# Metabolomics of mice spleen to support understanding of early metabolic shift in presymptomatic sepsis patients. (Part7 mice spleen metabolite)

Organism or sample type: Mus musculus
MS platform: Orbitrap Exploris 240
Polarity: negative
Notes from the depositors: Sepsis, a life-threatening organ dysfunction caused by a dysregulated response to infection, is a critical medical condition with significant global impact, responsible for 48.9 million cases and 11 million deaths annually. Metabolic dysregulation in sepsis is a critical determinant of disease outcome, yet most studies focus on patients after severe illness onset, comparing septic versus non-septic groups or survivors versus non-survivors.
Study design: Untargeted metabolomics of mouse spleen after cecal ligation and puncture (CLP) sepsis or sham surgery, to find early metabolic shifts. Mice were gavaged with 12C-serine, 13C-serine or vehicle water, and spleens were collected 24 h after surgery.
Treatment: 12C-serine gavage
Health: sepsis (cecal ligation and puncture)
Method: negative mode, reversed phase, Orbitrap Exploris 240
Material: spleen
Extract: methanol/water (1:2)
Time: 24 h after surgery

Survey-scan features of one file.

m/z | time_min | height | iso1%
937.389 | 4.18 | 1.2e5 | 45
232.028 | 4.18 | 1.1e5 | -
507.037 | 4.18 | 1.0e5 | -
421.948 | 4.18 | 1.0e5 | 14
508.184 | 4.18 | 9.8e4 | 27
229.025 | 4.18 | 9.1e4 | -
219.983 | 4.18 | 8.9e4 | -
401.198 | 4.18 | 8.9e4 | -
722.213 | 4.18 | 8.8e4 | 42
369.115 | 4.18 | 8.2e4 | 15
443.193 | 4.18 | 7.3e4 | -
256.031 | 4.18 | 7.2e4 | -
344.006 | 4.18 | 6.9e4 | -
693.211 | 4.18 | 6.5e4 | 41
187.030 | 4.18 | 6.2e4 | -
429.090 | 4.18 | 6.2e4 | -
293.008 | 4.18 | 6.1e4 | -
431.954 | 4.18 | 5.4e4 | -
358.104 | 4.19 | 4.5e5 | 17
284.026 | 4.19 | 4.5e5 | 10
433.948 | 4.19 | 4.4e5 | 26
377.151 | 4.19 | 2.6e5 | 20
519.038 | 4.19 | 1.7e5 | 43
317.021 | 4.19 | 1.7e5 | 23
489.199 | 4.19 | 1.5e5 | 19
481.165 | 4.19 | 1.4e5 | -
89.941 | 4.19 | 1.2e5 | -
213.010 | 4.19 | 1.2e5 | -
462.240 | 4.19 | 1.2e5 | -
396.076 | 4.19 | 9.5e4 | 24
767.060 | 4.19 | 9.3e4 | 38
314.114 | 4.19 | 8.8e4 | -
217.004 | 4.19 | 7.5e4 | -
571.132 | 4.19 | 7.4e4 | -
523.032 | 4.19 | 6.6e4 | -
314.094 | 4.19 | 6.5e4 | -
807.302 | 4.19 | 5.9e4 | 38
423.095 | 4.19 | 5.6e4 | -
842.271 | 4.19 | 5.4e4 | 55
850.305 | 4.19 | 5.4e4 | 43
89.024 | 4.20 | 3.5e5 | -
220.991 | 4.20 | 3.2e5 | -
403.087 | 4.20 | 2.5e5 | 19
404.109 | 4.20 | 2.0e5 | 17
306.081 | 4.20 | 1.5e5 | 11
681.971 | 4.20 | 1.4e5 | 32
103.920 | 4.20 | 1.2e5 | -
608.122 | 4.20 | 1.2e5 | 34
248.023 | 4.20 | 1.1e5 | -
257.957 | 4.20 | 1.0e5 | -
387.943 | 4.20 | 1.0e5 | 17
377.089 | 4.20 | 9.7e4 | 17
222.988 | 4.20 | 9.6e4 | -
274.023 | 4.20 | 9.6e4 | -
87.925 | 4.20 | 9.0e4 | -
230.012 | 4.20 | 6.5e4 | -
449.093 | 4.20 | 5.5e4 | -
219.081 | 4.22 | 4.3e5 | 8
317.998 | 4.22 | 1.8e5 | 18
419.082 | 4.22 | 1.5e5 | 22
373.076 | 4.22 | 8.0e4 | -
288.995 | 4.22 | 6.6e4 | -
474.092 | 4.23 | 4.3e5 | 24
235.076 | 4.23 | 3.0e5 | 7
428.086 | 4.23 | 2.7e5 | -
126.881 | 4.23 | 1.4e5 | -
307.969 | 4.23 | 1.1e5 | -
392.945 | 4.23 | 8.2e4 | 13
464.063 | 4.23 | 6.3e4 | -
342.997 | 4.24 | 2.1e5 | -
447.131 | 4.24 | 1.7e5 | 25
389.003 | 4.24 | 1.2e5 | 19
349.868 | 4.24 | 8.7e4 | -
213.918 | 4.24 | 6.6e4 | -
532.220 | 4.24 | 5.9e4 | -
362.042 | 4.25 | 2.2e5 | -
352.013 | 4.25 | 2.0e5 | -
187.109 | 4.25 | 7.3e4 | -
354.010 | 4.25 | 6.3e4 | 28
187.861 | 4.25 | 5.8e4 | -
360.062 | 4.26 | 1.9e5 | 13
341.984 | 4.26 | 1.3e5 | -
343.981 | 4.26 | 7.1e4 | -
317.044 | 4.26 | 5.5e4 | -
350.034 | 4.27 | 6.8e4 | -
274.973 | 4.28 | 4.6e5 | 6
130.051 | 4.28 | 3.4e5 | 5
264.945 | 4.28 | 2.0e5 | -
234.956 | 4.28 | 1.9e5 | -
279.954 | 4.28 | 1.4e5 | -
325.959 | 4.28 | 1.1e5 | -
88.040 | 4.28 | 1.1e5 | -
266.942 | 4.28 | 8.5e4 | -
310.950 | 4.28 | 8.0e4 | -
136.028 | 4.28 | 6.2e4 | -
300.921 | 4.28 | 6.0e4 | -
320.979 | 4.28 | 5.7e4 | -
117.019 | 4.29 | 1.8e5 | -
587.353 | 4.29 | 1.6e5 | 31
457.315 | 4.29 | 7.3e4 | -
380.886 | 4.29 | 7.0e4 | -
217.083 | 4.31 | 2.5e5 | -
173.093 | 4.31 | 1.1e5 | -
185.057 | 4.31 | 8.4e4 | -
808.419 | 4.32 | 2.0e5 | 38
251.913 | 4.32 | 7.0e4 | -
261.942 | 4.32 | 6.9e4 | -
241.884 | 4.32 | 5.9e4 | -
234.927 | 4.32 | 5.7e4 | -
163.847 | 4.33 | 9.0e4 | -
303.914 | 4.33 | 9.0e4 | -
197.808 | 4.33 | 8.4e4 | -
137.899 | 4.34 | 4.2e5 | -
229.874 | 4.34 | 2.1e5 | -
307.856 | 4.34 | 1.4e5 | -
161.850 | 4.34 | 9.3e4 | -
257.914 | 4.34 | 9.0e4 | -
238.875 | 4.34 | 8.8e4 | -
153.913 | 4.34 | 7.6e4 | -
129.867 | 4.34 | 7.5e4 | -
231.871 | 4.34 | 7.4e4 | -
275.919 | 4.34 | 6.5e4 | -
91.912 | 4.34 | 6.0e4 | -
144.923 | 4.34 | 5.5e4 | -
195.811 | 4.34 | 5.4e4 | -
197.902 | 4.35 | 3.1e5 | -
207.837 | 4.35 | 2.5e5 | -
205.840 | 4.35 | 2.5e5 | -
219.845 | 4.35 | 1.3e5 | -
199.899 | 4.35 | 1.1e5 | -
221.947 | 4.35 | 1.1e5 | -
223.902 | 4.35 | 9.8e4 | -
221.842 | 4.35 | 9.3e4 | -
219.863 | 4.35 | 9.3e4 | -
248.904 | 4.35 | 9.3e4 | -
343.235 | 4.35 | 9.2e4 | -
133.907 | 4.35 | 8.5e4 | -
465.787 | 4.35 | 8.3e4 | 33
293.885 | 4.35 | 8.1e4 | -
187.874 | 4.35 | 7.8e4 | -
209.834 | 4.35 | 7.8e4 | -
255.822 | 4.35 | 5.8e4 | -
338.859 | 4.35 | 5.3e4 | -
253.965 | 4.35 | 5.3e4 | -
132.868 | 4.36 | 2.9e5 | -
239.903 | 4.36 | 1.8e5 | -
136.910 | 4.36 | 1.7e5 | -
180.900 | 4.36 | 1.5e5 | -
126.881 | 4.36 | 1.4e5 | -
155.874 | 4.36 | 1.3e5 | -
170.871 | 4.36 | 1.2e5 | -
157.872 | 4.36 | 1.1e5 | -
511.793 | 4.36 | 1.0e5 | 23
172.868 | 4.36 | 9.2e4 | -
187.861 | 4.36 | 8.2e4 | -
326.830 | 4.36 | 7.9e4 | -
238.858 | 4.36 | 6.8e4 | -
248.887 | 4.36 | 6.6e4 | -
494.790 | 4.36 | 5.5e4 | 25
138.907 | 4.36 | 5.3e4 | -
182.897 | 4.36 | 5.3e4 | -
197.890 | 4.36 | 5.3e4 | -
395.241 | 4.37 | 3.7e5 | 17
160.842 | 4.37 | 2.6e5 | 4
134.865 | 4.37 | 2.1e5 | -
350.948 | 4.37 | 1.5e5 | -
128.878 | 4.37 | 9.7e4 | -
164.836 | 4.37 | 9.2e4 | -
136.863 | 4.37 | 7.2e4 | -
189.858 | 4.37 | 5.9e4 | -
396.980 | 4.37 | 5.8e4 | -
185.845 | 4.37 | 5.6e4 | -
341.984 | 4.39 | 4.0e5 | -
362.042 | 4.39 | 3.8e5 | 12
352.013 | 4.39 | 3.2e5 | 13
343.981 | 4.39 | 2.6e5 | -
407.009 | 4.39 | 1.1e5 | -
315.204 | 4.39 | 9.2e4 | -
362.012 | 4.39 | 6.8e4 | -
113.989 | 4.39 | 5.8e4 | -
306.008 | 4.39 | 5.3e4 | -
345.214 | 4.40 | 3.3e5 | 18
340.076 | 4.40 | 1.9e5 | -
524.135 | 4.40 | 1.5e5 | -
317.044 | 4.40 | 1.4e5 | -
488.158 | 4.40 | 1.3e5 | -
376.079 | 4.40 | 1.1e5 | -
401.215 | 4.40 | 7.5e4 | -
319.045 | 4.40 | 6.1e4 | -
264.057 | 4.40 | 5.8e4 | -
325.997 | 4.41 | 4.2e5 | 15
331.112 | 4.41 | 3.5e5 | 14
461.065 | 4.41 | 3.0e5 | -
232.931 | 4.41 | 2.1e5 | 16
497.110 | 4.41 | 2.0e5 | -
483.928 | 4.41 | 1.7e5 | 43
188.941 | 4.41 | 1.7e5 | 12
480.214 | 4.41 | 1.6e5 | -
367.000 | 4.41 | 1.4e5 | -
358.047 | 4.41 | 1.4e5 | -
191.020 | 4.41 | 1.4e5 | -
307.015 | 4.41 | 1.2e5 | -
218.117 | 4.41 | 1.2e5 | -
487.082 | 4.41 | 1.2e5 | -
157.931 | 4.41 | 1.0e5 | -
229.937 | 4.41 | 9.9e4 | -
143.952 | 4.41 | 8.7e4 | -
185.947 | 4.41 | 8.2e4 | -
452.113 | 4.41 | 7.7e4 | -
443.232 | 4.41 | 6.9e4 | -
425.922 | 4.41 | 6.4e4 | -
175.942 | 4.41 | 5.5e4 | -
324.989 | 4.42 | 4.3e5 | -
215.104 | 4.42 | 3.8e5 | 9
506.063 | 4.42 | 2.6e5 | -
460.057 | 4.42 | 2.2e5 | -
315.968 | 4.42 | 1.4e5 | -
451.037 | 4.42 | 1.2e5 | -
305.939 | 4.42 | 1.2e5 | -
334.005 | 4.42 | 8.6e4 | -
307.936 | 4.42 | 8.4e4 | -
243.099 | 4.42 | 8.3e4 | -
370.993 | 4.42 | 7.7e4 | -
248.054 | 4.42 | 5.7e4 | -
437.922 | 4.42 | 5.5e4 | -
323.113 | 4.43 | 2.3e5 | -
302.136 | 4.43 | 2.0e5 | -
229.083 | 4.43 | 1.2e5 | -
401.129 | 4.43 | 8.8e4 | -
325.110 | 4.43 | 6.5e4 | -
359.230 | 4.44 | 1.1e5 | -
386.113 | 4.44 | 7.7e4 | -
231.099 | 4.45 | 3.7e5 | 10
339.959 | 4.45 | 2.9e5 | -
213.088 | 4.45 | 2.3e5 | -
731.383 | 4.45 | 1.3e5 | 85
329.930 | 4.45 | 1.3e5 | -
217.083 | 4.45 | 1.2e5 | -
303.982 | 4.45 | 9.9e4 | -
341.956 | 4.45 | 9.1e4 | -
735.340 | 4.45 | 8.9e4 | -
331.927 | 4.45 | 8.7e4 | -
304.990 | 4.45 | 7.7e4 | -
512.080 | 4.45 | 6.7e4 | -
294.961 | 4.45 | 6.3e4 | -
116.072 | 4.45 | 6.3e4 | -
476.103 | 4.45 | 6.1e4 | -
353.974 | 4.46 | 3.8e5 | 10
653.317 | 4.46 | 2.4e5 | -
316.036 | 4.46 | 2.2e5 | -
306.008 | 4.46 | 1.9e5 | -
343.946 | 4.46 | 1.8e5 | -
173.093 | 4.46 | 1.6e5 | -
345.943 | 4.46 | 1.2e5 | -
317.998 | 4.46 | 1.0e5 | -
308.977 | 4.46 | 6.5e4 | -
344.953 | 4.46 | 5.3e4 | -
274.105 | 4.47 | 1.2e5 | -
453.084 | 4.47 | 6.9e4 | -
125.873 | 4.49 | 2.2e5 | -
137.899 | 4.49 | 1.9e5 | -
136.910 | 4.49 | 1.6e5 | -
126.881 | 4.49 | 1.5e5 | -
180.900 | 4.49 | 1.4e5 | -
197.902 | 4.49 | 1.4e5 | -
170.871 | 4.49 | 1.3e5 | -
128.878 | 4.49 | 1.1e5 | -
257.914 | 4.49 | 6.9e4 | -
123.902 | 4.49 | 6.2e4 | -
248.887 | 4.49 | 5.6e4 | -
326.830 | 4.49 | 5.3e4 | -
316.163 | 4.50 | 4.5e5 | -
346.056 | 4.50 | 2.6e5 | -
258.182 | 4.50 | 1.1e5 | -
516.229 | 4.50 | 7.3e4 | -
438.213 | 4.50 | 6.7e4 | -
332.147 | 4.50 | 6.7e4 | -
672.405 | 4.50 | 6.3e4 | -
465.787 | 4.50 | 5.3e4 | 35
464.263 | 4.51 | 4.0e5 | 25
665.064 | 4.51 | 2.1e5 | -
633.127 | 4.51 | 7.1e4 | -
354.178 | 4.51 | 6.3e4 | -
229.902 | 4.52 | 3.7e5 | -
215.073 | 4.52 | 2.0e5 | -
259.999 | 4.52 | 1.8e5 | -
219.009 | 4.52 | 1.7e5 | -
203.973 | 4.52 | 1.7e5 | -
193.944 | 4.52 | 1.6e5 | -
185.963 | 4.52 | 9.9e4 | -
376.003 | 4.52 | 9.4e4 | -
192.936 | 4.52 | 9.4e4 | -
329.219 | 4.52 | 8.6e4 | -
365.974 | 4.52 | 7.8e4 | -
260.125 | 4.52 | 7.4e4 | -
250.911 | 4.52 | 6.8e4 | -
315.950 | 4.52 | 6.5e4 | -
257.078 | 4.52 | 6.3e4 | -
260.940 | 4.52 | 6.3e4 | -
287.916 | 4.52 | 6.0e4 | -
235.938 | 4.52 | 5.9e4 | -
202.965 | 4.52 | 5.7e4 | -
305.921 | 4.52 | 5.6e4 | -
245.967 | 4.52 | 5.4e4 | -
162.839 | 4.53 | 3.2e5 | -
160.842 | 4.53 | 3.2e5 | -
155.874 | 4.53 | 1.5e5 | -
164.836 | 4.53 | 1.1e5 | -
157.872 | 4.53 | 1.1e5 | -
715.388 | 4.53 | 9.8e4 | 68
136.863 | 4.53 | 9.3e4 | -
183.848 | 4.53 | 8.8e4 | -
172.868 | 4.53 | 8.0e4 | -
187.861 | 4.53 | 7.8e4 | -
238.858 | 4.53 | 6.8e4 | -
231.899 | 4.53 | 6.6e4 | -
738.392 | 4.53 | 6.4e4 | 59
185.845 | 4.53 | 5.8e4 | -
215.869 | 4.54 | 2.8e5 | -
456.221 | 4.54 | 2.8e5 | 21
217.866 | 4.54 | 1.7e5 | -
127.870 | 4.54 | 1.6e5 | -
373.209 | 4.54 | 1.5e5 | -
387.225 | 4.54 | 1.3e5 | -
244.130 | 4.54 | 1.2e5 | -
219.845 | 4.54 | 1.0e5 | -
207.837 | 4.54 | 8.7e4 | -
205.840 | 4.54 | 6.5e4 | -
227.894 | 4.55 | 2.1e5 | -
248.925 | 4.55 | 1.5e5 | -
429.247 | 4.55 | 1.4e5 | -
250.922 | 4.55 | 1.2e5 | -
344.031 | 4.55 | 1.0e5 | -
334.003 | 4.55 | 5.7e4 | -
296.956 | 4.56 | 3.0e5 | -
313.959 | 4.56 | 2.2e5 | -
108.020 | 4.56 | 2.2e5 | -
239.903 | 4.56 | 1.8e5 | -
286.141 | 4.56 | 1.5e5 | 11
229.874 | 4.56 | 1.5e5 | -
152.023 | 4.56 | 1.3e5 | -
286.928 | 4.56 | 1.3e5 | -
402.984 | 4.56 | 1.1e5 | -
337.960 | 4.56 | 9.4e4 | -
303.930 | 4.56 | 9.2e4 | -
276.899 | 4.56 | 8.8e4 | -
341.954 | 4.56 | 7.2e4 | -
250.951 | 4.56 | 7.0e4 | -
279.954 | 4.56 | 6.5e4 | -
211.918 | 4.56 | 6.0e4 | -
364.981 | 4.56 | 5.9e4 | -
278.896 | 4.56 | 5.5e4 | -
414.284 | 4.57 | 3.0e5 | -
288.120 | 4.57 | 1.8e5 | -
700.383 | 4.57 | 1.6e5 | -
230.115 | 4.59 | 1.0e5 | -
395.018 | 4.59 | 6.6e4 | -
358.070 | 4.59 | 6.6e4 | -
356.000 | 4.60 | 2.1e5 | -
366.028 | 4.60 | 1.6e5 | -
376.057 | 4.60 | 1.5e5 | -
357.997 | 4.60 | 1.4e5 | -
215.067 | 4.60 | 6.4e4 | -
201.071 | 4.60 | 5.9e4 | -
187.109 | 4.61 | 4.9e5 | -
342.987 | 4.61 | 4.0e5 | -
540.044 | 4.61 | 3.6e5 | -
359.031 | 4.61 | 3.0e5 | -
111.020 | 4.61 | 2.8e5 | -
383.990 | 4.61 | 2.3e5 | 21
302.045 | 4.61 | 2.3e5 | -
116.929 | 4.61 | 2.2e5 | -
576.020 | 4.61 | 2.1e5 | -
386.241 | 4.61 | 1.8e5 | -
407.052 | 4.61 | 1.3e5 | -
564.093 | 4.61 | 1.3e5 | -
331.060 | 4.61 | 1.2e5 | -
403.904 | 4.61 | 1.2e5 | -
110.025 | 4.61 | 1.1e5 | -
331.036 | 4.61 | 1.1e5 | -
405.901 | 4.61 | 9.4e4 | -
528.116 | 4.61 | 9.3e4 | -
459.258 | 4.61 | 8.9e4 | -
244.059 | 4.61 | 8.1e4 | -
333.094 | 4.61 | 7.5e4 | -
153.030 | 4.61 | 6.8e4 | -
152.035 | 4.61 | 6.6e4 | -
130.944 | 4.61 | 6.4e4 | -
333.061 | 4.61 | 5.6e4 | -
336.060 | 4.62 | 2.4e5 | -
347.110 | 4.62 | 1.7e5 | -
488.917 | 4.62 | 1.1e5 | -
129.019 | 4.62 | 1.0e5 | -
359.109 | 4.62 | 8.3e4 | -
332.958 | 4.62 | 7.9e4 | -
371.921 | 4.62 | 7.1e4 | -
275.089 | 4.63 | 3.4e5 | -
132.868 | 4.63 | 2.8e5 | -
134.865 | 4.63 | 2.2e5 | -
364.003 | 4.63 | 1.7e5 | -
